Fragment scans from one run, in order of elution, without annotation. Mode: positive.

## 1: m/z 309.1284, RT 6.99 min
> 70 %: 309.1295
≤ 10 %: 113.0931; 127.1453; 171.1316; 209.2246; 227.2011; 238.0100; 251.2617; 257.2256; 263.2880; 275.0858; 290.1806; 293.2832; 299.0403

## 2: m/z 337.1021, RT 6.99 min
> 70 %: 337.1045
10–30 %: 112.9703; 135.0683; 140.9778; 200.8640; 221.1779; 291.2400; 330.1823; 333.1091; 334.0803; 335.1258; 335.1950; 335.2643
≤ 10 %: 249.2052

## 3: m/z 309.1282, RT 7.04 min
> 70 %: 309.1300
≤ 10 %: 97.1011; 109.0595; 135.1172; 149.1322; 151.1110; 167.1486; 173.1307; 265.1563; 274.8255; 278.0571; 291.1964; 293.2253; 307.1572

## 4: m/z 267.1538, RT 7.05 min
> 70 %: 267.1560
30–70 %: 140.9876; 250.2128
10–30 %: 111.0799; 209.1098; 221.1369; 237.2185; 249.1429
≤ 10 %: 193.2331

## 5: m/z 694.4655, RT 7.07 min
> 70 %: 184.0738
30–70 %: 227.1268
10–30 %: 95.0690; 175.1358; 177.0915; 189.1125; 203.1110; 219.1691; 441.3568; 508.3360; 583.3303; 590.9546; 677.4656; 691.4329

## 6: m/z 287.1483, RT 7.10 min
> 70 %: 113.0604
30–70 %: 263.1527
10–30 %: 217.0895; 234.9876; 268.1546; 285.1652; 285.2190
≤ 10 %: 120.1159

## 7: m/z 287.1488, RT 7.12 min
> 70 %: 113.0592
10–30 %: 114.0610; 211.1998; 219.0568; 219.1010; 226.0980; 232.9982; 237.1538; 264.9615; 283.8918; 285.1381

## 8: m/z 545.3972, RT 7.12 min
> 70 %: 545.4046
10–30 %: 126.0654; 189.1684; 209.1125; 211.1014; 214.9848; 226.1130; 249.1458; 253.1444; 279.3135; 293.2046; 459.7517; 526.3489; 543.3184

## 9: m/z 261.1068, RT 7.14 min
> 70 %: 218.8681
30–70 %: 113.0614; 185.8063

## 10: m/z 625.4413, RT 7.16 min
> 70 %: 437.3428; 625.4473
30–70 %: 133.0914; 155.0779; 289.1979; 393.3175; 419.3275; 420.3391
10–30 %: 145.1007; 229.1557; 241.2069; 255.1750; 265.1917; 281.1738

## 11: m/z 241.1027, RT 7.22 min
> 70 %: 241.1032
10–30 %: 163.1097; 183.1010; 195.0914; 202.1158; 213.1629
≤ 10 %: 234.2545

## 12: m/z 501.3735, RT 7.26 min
> 70 %: 501.3762
30–70 %: 499.3764
10–30 %: 163.1079; 169.1163; 178.0787; 191.1404; 242.9858; 261.1054; 307.2549; 314.2621; 325.2979; 355.2843; 455.3560; 457.2336

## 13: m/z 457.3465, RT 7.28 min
> 70 %: 457.3524
30–70 %: 455.3469
10–30 %: 119.0835; 121.1044; 135.1101; 227.1234; 239.1300; 267.2096; 408.3034; 419.2162; 439.3546; 439.3922; 440.1815; 443.2830

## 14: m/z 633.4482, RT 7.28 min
> 70 %: 633.4537
10–30 %: 233.0744; 631.4141
≤ 10 %: 107.0927; 123.1157; 161.0491; 179.1299; 184.0695; 217.1892; 333.1661; 346.2859; 555.3250; 593.2074; 619.4805

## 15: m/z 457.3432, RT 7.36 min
> 70 %: 457.3476
10–30 %: 175.1538; 180.8688; 203.0856; 217.0362; 217.1987; 220.1897; 241.1014; 261.1562; 303.0656; 357.1796; 367.2879; 409.3413; 439.3730

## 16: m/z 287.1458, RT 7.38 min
> 70 %: 113.0599
10–30 %: 97.0986; 113.0356; 114.0648; 179.0198; 211.8825; 222.1854; 269.8844

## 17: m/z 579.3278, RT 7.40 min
> 70 %: 262.9929
30–70 %: 180.9867; 234.9982; 236.0033; 449.1875; 505.2502; 579.3264
10–30 %: 117.0894; 188.9935; 244.9848; 305.1347; 319.0597; 337.1011; 506.2669

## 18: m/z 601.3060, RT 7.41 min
> 70 %: 601.3109
10–30 %: 259.0340
≤ 10 %: 149.0782; 179.0672; 266.2598; 271.2509; 291.1682; 315.0938; 316.1015; 428.3563; 471.1757; 472.1900; 527.2305; 598.3680

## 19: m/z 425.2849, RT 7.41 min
> 70 %: 425.2866
10–30 %: 119.0875; 127.0778; 151.1130; 199.0081; 217.1446; 224.1523; 373.3542; 386.1958; 400.1941; 407.3008
≤ 10 %: 109.0966; 175.0482; 287.1958

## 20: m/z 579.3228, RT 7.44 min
> 70 %: 180.9904
30–70 %: 235.0035; 262.9945; 449.1920; 505.2590; 523.2586
10–30 %: 216.9903; 219.0074; 263.9945; 319.0637; 349.1807; 387.2187; 506.2690; 577.4088

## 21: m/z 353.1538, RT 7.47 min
> 70 %: 353.1569
30–70 %: 351.1710
10–30 %: 135.1165; 168.1456; 179.1637; 189.0034; 272.2485; 276.1032; 282.1319; 292.1745; 331.2942; 348.6899; 351.2158; 351.2755

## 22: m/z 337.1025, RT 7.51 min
> 70 %: 337.1030
10–30 %: 151.1155; 163.0770; 171.1002; 269.2312; 291.1956; 295.3187; 335.2057
≤ 10 %: 130.0834; 189.0066; 199.0307; 319.1983; 321.3181; 335.2459

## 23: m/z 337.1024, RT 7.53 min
> 70 %: 337.1033
10–30 %: 207.2041; 223.1961; 321.3193
≤ 10 %: 121.0667; 151.1422; 198.8759; 239.2462; 297.2791; 319.1018; 335.1214; 335.1943; 335.2272

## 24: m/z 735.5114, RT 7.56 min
> 70 %: 735.5192
10–30 %: 309.1342; 337.1108; 377.3081; 387.1427; 427.3552; 494.3367; 547.3524; 688.5175; 695.4377
≤ 10 %: 345.1475; 636.4797; 733.1816; 733.5353

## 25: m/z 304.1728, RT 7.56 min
> 70 %: 113.0600
10–30 %: 112.9509; 113.0906; 114.0690; 127.1089; 153.0898; 239.8901; 240.2419; 263.1643; 264.1344; 287.2155; 291.0351
≤ 10 %: 137.1285

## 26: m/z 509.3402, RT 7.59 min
> 70 %: 509.3421
30–70 %: 507.3619
10–30 %: 97.0653; 175.1059; 177.0879; 211.1063; 235.1636; 241.1008; 242.2804; 251.1732; 280.2418; 283.2603; 371.2901; 479.2706

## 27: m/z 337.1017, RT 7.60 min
> 70 %: 337.1035
10–30 %: 167.1401; 319.2510; 321.3075; 335.1869
≤ 10 %: 139.1086; 237.2205; 257.1835; 283.1397; 332.2329; 335.2124

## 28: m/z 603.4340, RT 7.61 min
> 70 %: 603.4410
10–30 %: 159.0833; 227.1285; 251.1607; 290.2838; 384.3386; 427.3524
≤ 10 %: 197.0853; 222.1558; 251.1102; 281.1895; 395.2807; 412.3276; 428.3591

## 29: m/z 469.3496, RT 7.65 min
> 70 %: 469.3472
10–30 %: 95.0687; 111.0817; 138.1382; 143.1067; 181.1448; 215.0399; 239.2311; 251.1612; 269.1135; 306.3506; 422.3607; 452.3299; 460.1140

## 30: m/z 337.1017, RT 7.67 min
> 70 %: 337.1050
10–30 %: 109.1028; 171.1391; 177.1650; 209.1839; 265.0775; 291.1613; 294.2208; 317.2120; 335.1834
≤ 10 %: 227.0296; 277.1469; 321.3184; 335.2199

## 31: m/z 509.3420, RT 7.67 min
> 70 %: 509.3467
30–70 %: 507.3180
10–30 %: 95.0783; 175.1509; 179.1026; 199.1344; 251.2019; 299.2464; 309.1732; 396.6561; 427.3476; 449.3256; 449.3525; 493.4143

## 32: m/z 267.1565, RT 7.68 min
> 70 %: 267.1566
10–30 %: 95.0861; 99.0413; 159.1160; 183.1011; 206.0447; 206.1905; 219.8792; 233.2317; 265.1455

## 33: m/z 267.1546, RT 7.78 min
> 70 %: 267.1552
10–30 %: 125.0501; 145.1007; 152.1531; 249.1458
≤ 10 %: 231.0962

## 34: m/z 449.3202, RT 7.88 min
> 70 %: 449.3207
10–30 %: 174.0932; 174.1326; 207.2043; 243.1651; 319.2586; 365.3325; 367.3374; 369.3440; 416.4592; 419.1743; 431.3755; 447.3014; 447.3175

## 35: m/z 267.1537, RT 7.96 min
> 70 %: 267.1560
10–30 %: 85.0670; 209.1377; 249.1167; 249.1418
≤ 10 %: 246.9526

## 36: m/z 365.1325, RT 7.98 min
> 70 %: 95.0841; 99.1126; 111.1130; 135.1166; 261.0560; 363.3440
30–70 %: 147.1198; 248.2467; 263.8855; 269.2144; 324.0800

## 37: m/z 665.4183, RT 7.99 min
> 70 %: 663.4307
30–70 %: 157.1251; 187.1110; 235.1058; 267.1761; 291.2087; 296.2224; 301.0611; 311.2890; 312.3015; 395.3719; 447.2919; 605.3979; 662.4150

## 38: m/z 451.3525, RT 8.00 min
> 70 %: 451.3554
30–70 %: 137.1337; 187.1498; 203.1815
10–30 %: 160.1202; 161.1197; 163.1465; 165.0872; 177.1613; 178.1661; 193.1247; 239.1482; 248.1689; 327.2254

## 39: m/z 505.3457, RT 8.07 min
> 70 %: 505.3514
10–30 %: 97.0676; 101.0654; 503.3220
≤ 10 %: 97.1324; 171.1031; 181.0379; 193.1222; 223.0956; 345.2748; 379.2464; 386.3181; 464.2292; 503.2773

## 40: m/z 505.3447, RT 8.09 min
> 70 %: 505.3518
≤ 10 %: 111.0756; 116.0626; 119.0878; 145.1031; 231.0114; 355.2258; 457.2913; 464.3365; 469.3979; 473.3616; 503.2341; 503.2788; 503.3101

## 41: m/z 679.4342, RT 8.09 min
> 70 %: 677.4643; 679.4440
30–70 %: 117.0898
10–30 %: 179.1073; 194.1087; 198.0797; 214.1097; 232.1236; 291.2110; 347.2166; 365.0174; 477.3518; 483.3883; 495.3711

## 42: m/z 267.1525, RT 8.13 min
> 70 %: 83.0533; 192.8673; 223.1368; 249.1453
30–70 %: 128.9909

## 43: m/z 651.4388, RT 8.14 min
> 70 %: 651.4464
10–30 %: 157.0803; 175.1304; 263.1809; 337.1103; 395.2015; 649.4327
≤ 10 %: 231.1219; 234.1708; 285.1811; 356.2126; 491.3312; 493.3992; 633.4648

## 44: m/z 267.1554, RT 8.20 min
> 70 %: 267.1562
10–30 %: 126.1010; 178.1368; 209.1152

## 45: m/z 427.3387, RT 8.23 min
> 70 %: 143.0705
30–70 %: 97.0657; 125.0595
10–30 %: 113.0593; 115.0702; 131.0712; 137.1322; 161.0828; 191.0045; 259.2387; 267.2691; 268.2814; 269.2511; 409.2048

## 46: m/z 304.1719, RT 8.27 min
> 70 %: 113.0596
30–70 %: 114.0608; 115.0733; 243.9172
10–30 %: 162.9040; 242.0298; 261.8968; 287.1438; 297.1111; 300.2397
≤ 10 %: 219.9946

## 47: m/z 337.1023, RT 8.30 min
> 70 %: 337.1030
10–30 %: 89.0600; 99.0770; 163.1124; 190.8947
≤ 10 %: 129.0926; 151.0958; 298.3067; 335.1799

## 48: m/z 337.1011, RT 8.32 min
> 70 %: 337.1062
10–30 %: 117.9603; 267.2679; 295.1992; 319.2840; 335.2097
≤ 10 %: 142.9949

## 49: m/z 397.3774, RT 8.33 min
> 70 %: 85.1040; 101.0593; 109.0989; 121.0736; 125.1168; 135.1123; 147.1251; 165.1615; 175.1487; 177.9748; 241.8784; 275.2478; 327.2975; 341.3191

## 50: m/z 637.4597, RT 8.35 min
> 70 %: 117.0923; 637.4609
30–70 %: 99.0870; 233.1753
10–30 %: 101.0952; 167.1021; 175.1132; 195.1502; 231.1170; 244.1724; 265.2562; 291.2058; 308.9180; 583.3766

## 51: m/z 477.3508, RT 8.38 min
> 70 %: 477.3507
≤ 10 %: 177.1254; 249.0603; 284.9525; 301.2515; 361.1990; 362.1967; 363.2115; 395.1031; 449.2599; 473.3995; 473.5251

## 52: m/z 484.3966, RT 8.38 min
> 70 %: 211.1309
30–70 %: 113.0633; 117.0556; 129.0429; 213.1021
10–30 %: 99.0451; 125.0565; 147.1175; 157.1053; 175.1563; 212.0888; 213.1432; 327.3186; 427.2573

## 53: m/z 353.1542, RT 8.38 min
> 70 %: 353.1543
10–30 %: 115.1245; 261.2236; 317.0562; 326.2062; 334.2146; 337.2103; 338.3595; 351.1381; 351.1796; 351.2078; 351.2440

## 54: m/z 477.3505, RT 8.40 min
> 70 %: 477.3537
10–30 %: 165.0899; 171.0223; 178.1290; 221.1455; 250.0613; 273.0189; 307.1045; 327.0706; 363.2008; 444.3861; 475.0223; 475.3566
≤ 10 %: 296.2541

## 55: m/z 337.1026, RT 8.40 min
> 70 %: 337.1015
10–30 %: 97.1029; 111.1196; 113.0699; 123.1179; 139.1067; 156.1312; 226.2177; 269.1662; 275.3073; 298.0633; 321.3026; 335.1624; 335.2244

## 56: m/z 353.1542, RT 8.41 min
> 70 %: 353.1531
10–30 %: 221.1337; 250.9249; 313.3092; 351.2250

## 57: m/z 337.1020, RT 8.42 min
> 70 %: 337.1040
10–30 %: 93.0813; 137.1313; 170.1508; 281.1301; 282.2799; 293.2725; 319.2411; 321.3154
≤ 10 %: 267.8379; 291.2196

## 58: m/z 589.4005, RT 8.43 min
> 70 %: 589.4079
10–30 %: 93.0640; 182.0896; 234.1759; 237.1106; 257.1522; 296.1922; 307.1496; 321.2047; 331.1522; 534.4618; 582.3577; 587.4003
≤ 10 %: 295.1957

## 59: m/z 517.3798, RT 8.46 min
> 70 %: 261.1472; 517.3842
30–70 %: 515.3730
10–30 %: 95.0455; 109.0614; 123.0779; 149.0273; 189.1326; 261.1216; 261.1788; 261.2593; 274.0495; 284.8150; 515.3052

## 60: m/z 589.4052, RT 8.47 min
> 70 %: 589.4116
30–70 %: 333.1652; 335.1800; 473.3258; 587.3885; 587.5461
10–30 %: 95.0415; 177.1227; 239.1848; 263.1189; 367.1580; 568.5130; 587.2451; 587.2886

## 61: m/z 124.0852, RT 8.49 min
> 70 %: 124.0872
10–30 %: 96.0422

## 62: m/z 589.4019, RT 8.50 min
> 70 %: 589.4100
30–70 %: 333.1672
10–30 %: 104.1130; 117.0882; 189.0862; 223.0955; 225.1317; 293.1430; 333.2074; 335.1861; 347.2435; 575.3929; 587.3976; 587.5443

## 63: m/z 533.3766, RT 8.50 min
> 70 %: 533.3796
10–30 %: 139.0386; 147.0430; 167.1020; 221.1099; 235.1308; 247.0409; 265.2467; 277.1044; 313.2680; 531.2900
≤ 10 %: 307.1183; 401.1755; 531.3596

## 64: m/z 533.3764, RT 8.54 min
> 70 %: 533.3806
10–30 %: 228.1743; 261.1398; 429.2476; 531.3624
≤ 10 %: 215.2324; 237.1716; 249.1248; 295.1609; 311.2462; 359.1541; 371.3366; 495.4228; 512.6670

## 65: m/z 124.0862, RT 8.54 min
> 70 %: 124.0875
10–30 %: 108.8180

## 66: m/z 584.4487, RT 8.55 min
> 70 %: 582.4037
30–70 %: 582.9083
10–30 %: 109.0654; 131.0390; 204.0941; 229.1681; 233.1587; 247.1280; 266.1453; 294.1757; 305.1525; 549.4211; 581.4247; 582.3134

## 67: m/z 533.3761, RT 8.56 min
> 70 %: 533.3813
≤ 10 %: 97.0911; 149.0225; 175.1329; 249.1079; 250.1147; 266.3279; 278.1762; 319.2413; 382.7446; 462.3471; 530.5329; 531.3470; 531.4277

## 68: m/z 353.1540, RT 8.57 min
> 70 %: 353.1577
30–70 %: 351.2185
10–30 %: 95.0145; 167.0659; 217.0276; 268.0923; 319.1950
≤ 10 %: 123.0560

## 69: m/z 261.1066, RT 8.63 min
> 70 %: 261.1075
10–30 %: 133.1008; 233.9040; 259.2955

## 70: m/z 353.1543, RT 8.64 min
> 70 %: 353.1574
30–70 %: 103.0769
10–30 %: 204.8713; 253.9044; 254.1424; 307.0998; 333.2135; 334.2067; 334.2904; 350.4213; 351.2117

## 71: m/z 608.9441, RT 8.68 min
> 70 %: 173.1531
30–70 %: 99.0770; 115.1095; 117.0909; 157.1329; 175.1305; 185.1333; 243.1763; 336.2603; 575.4383; 598.0176; 607.0414; 607.4278; 608.9506

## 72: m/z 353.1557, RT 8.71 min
> 70 %: 353.1552
10–30 %: 117.0643; 186.0584; 217.0771; 237.1533; 266.0447; 293.2857; 299.1949; 310.2248; 349.1407; 351.1194; 351.1679; 351.2214
≤ 10 %: 291.1988

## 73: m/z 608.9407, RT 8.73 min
> 70 %: 115.1125; 423.3629
30–70 %: 117.0895; 117.1138; 173.1555; 185.1306; 195.1028; 200.1278; 249.2018; 269.7169; 287.0305; 359.2486; 600.4421; 607.4092

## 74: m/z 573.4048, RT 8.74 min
> 70 %: 317.1739
30–70 %: 570.0792
10–30 %: 102.0968; 109.1008; 124.0896; 174.1036; 208.0335; 261.1850; 293.1323; 318.1912; 371.2423; 570.3926; 571.0611; 571.3826

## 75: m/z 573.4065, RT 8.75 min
> 70 %: 317.1723; 573.4106
10–30 %: 155.1047; 173.1469; 214.1556; 287.1213; 317.1353; 318.1793; 319.1740; 320.1734; 349.2669; 553.4474; 570.0565; 570.8130

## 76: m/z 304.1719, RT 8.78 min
> 70 %: 113.0580
10–30 %: 112.8747; 114.0650; 158.9952; 262.9221; 279.9094; 284.2901; 287.1446
≤ 10 %: 212.8808; 217.8784; 233.9405

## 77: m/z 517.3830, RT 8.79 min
> 70 %: 517.3810
30–70 %: 233.1136
10–30 %: 189.0856; 515.3499
≤ 10 %: 159.1360; 209.9102; 233.1433; 234.1179; 235.1209; 252.1052; 261.1428; 277.1765; 405.1689; 491.4410

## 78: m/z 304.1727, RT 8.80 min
> 70 %: 113.0598
30–70 %: 113.0448
10–30 %: 113.0907; 113.8990; 114.0648; 116.9736; 173.1299; 180.9783; 186.0473; 279.9052; 287.1433
≤ 10 %: 200.1923

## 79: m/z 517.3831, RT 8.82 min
> 70 %: 517.3842
30–70 %: 233.1136; 235.1280
10–30 %: 127.0732; 151.1227; 195.1277; 208.9133; 215.1389; 422.2089
≤ 10 %: 95.0842; 183.1011; 198.1576; 234.1179; 515.3640

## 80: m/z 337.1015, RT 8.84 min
> 70 %: 337.1036
≤ 10 %: 85.1095; 133.0989; 166.1251; 167.1405; 169.0822; 263.0586; 304.2977; 305.1599; 308.1870; 319.1771; 321.3082; 322.1298; 335.2241

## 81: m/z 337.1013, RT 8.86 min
> 70 %: 337.1047
10–30 %: 321.3115; 335.2334
≤ 10 %: 126.9140; 127.1115; 133.1011; 195.1362; 255.0613; 319.2800; 321.2330; 335.1387; 335.1838

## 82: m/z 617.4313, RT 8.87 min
> 70 %: 617.4396
30–70 %: 180.1116; 234.1818; 411.3452; 429.3759; 615.4168
10–30 %: 137.1335; 173.1249; 175.1369; 229.0628; 241.0735; 311.2394; 409.3412; 410.3189

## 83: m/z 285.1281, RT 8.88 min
> 70 %: 285.1290
10–30 %: 113.0616; 137.1219; 176.1646; 247.8456; 261.8936; 266.1715; 269.2115; 279.9194
≤ 10 %: 248.1247

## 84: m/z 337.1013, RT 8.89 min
> 70 %: 337.1040
10–30 %: 232.2204
≤ 10 %: 115.0990; 125.0811; 179.0656; 201.1152; 208.0050; 274.0232; 291.2501; 298.3244; 320.2859; 321.3189; 327.7046; 335.1476

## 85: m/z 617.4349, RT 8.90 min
> 70 %: 617.4411
10–30 %: 115.0755; 115.1130; 157.1205; 177.1282; 207.1443; 263.1393; 269.1986; 291.2399; 337.1046; 570.4431; 600.6800; 614.4018; 615.4366

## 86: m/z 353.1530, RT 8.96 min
> 70 %: 353.1562
10–30 %: 143.1181; 183.0656; 190.0394; 307.2460; 335.1972; 338.2229; 351.1481; 351.2086

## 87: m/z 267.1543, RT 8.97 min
> 70 %: 267.1535
10–30 %: 98.9815; 152.0294; 203.1274; 224.1367; 249.1381; 251.1287
≤ 10 %: 250.1418

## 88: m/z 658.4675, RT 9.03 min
> 70 %: 173.1535
30–70 %: 117.0906; 175.1315; 231.1923; 255.1534; 291.2143; 401.2311; 411.3645; 621.4128
10–30 %: 109.0865; 115.0781; 174.1548; 176.1393; 429.2868

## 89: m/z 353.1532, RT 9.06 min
> 70 %: 353.1583
10–30 %: 103.0856; 117.0906; 167.0972; 173.1230; 187.9983; 289.8321; 311.9542; 336.3017; 351.2015; 351.2365
≤ 10 %: 253.1765; 318.9646; 334.1904

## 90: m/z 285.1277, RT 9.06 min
> 70 %: 285.1293
30–70 %: 113.0622
10–30 %: 181.1213; 201.1130; 202.1169; 215.1312; 217.0839; 228.8889; 233.8932; 234.8933; 258.8900; 262.8914; 268.0766

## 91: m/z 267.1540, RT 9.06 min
> 70 %: 267.1543
10–30 %: 149.0958; 225.0785; 249.1462

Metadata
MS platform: maXis
Study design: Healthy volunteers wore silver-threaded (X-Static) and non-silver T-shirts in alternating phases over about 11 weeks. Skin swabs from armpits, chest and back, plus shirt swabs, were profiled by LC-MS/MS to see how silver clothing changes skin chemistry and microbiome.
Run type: blank
Method: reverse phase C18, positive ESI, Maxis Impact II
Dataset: Lululemon clothes study
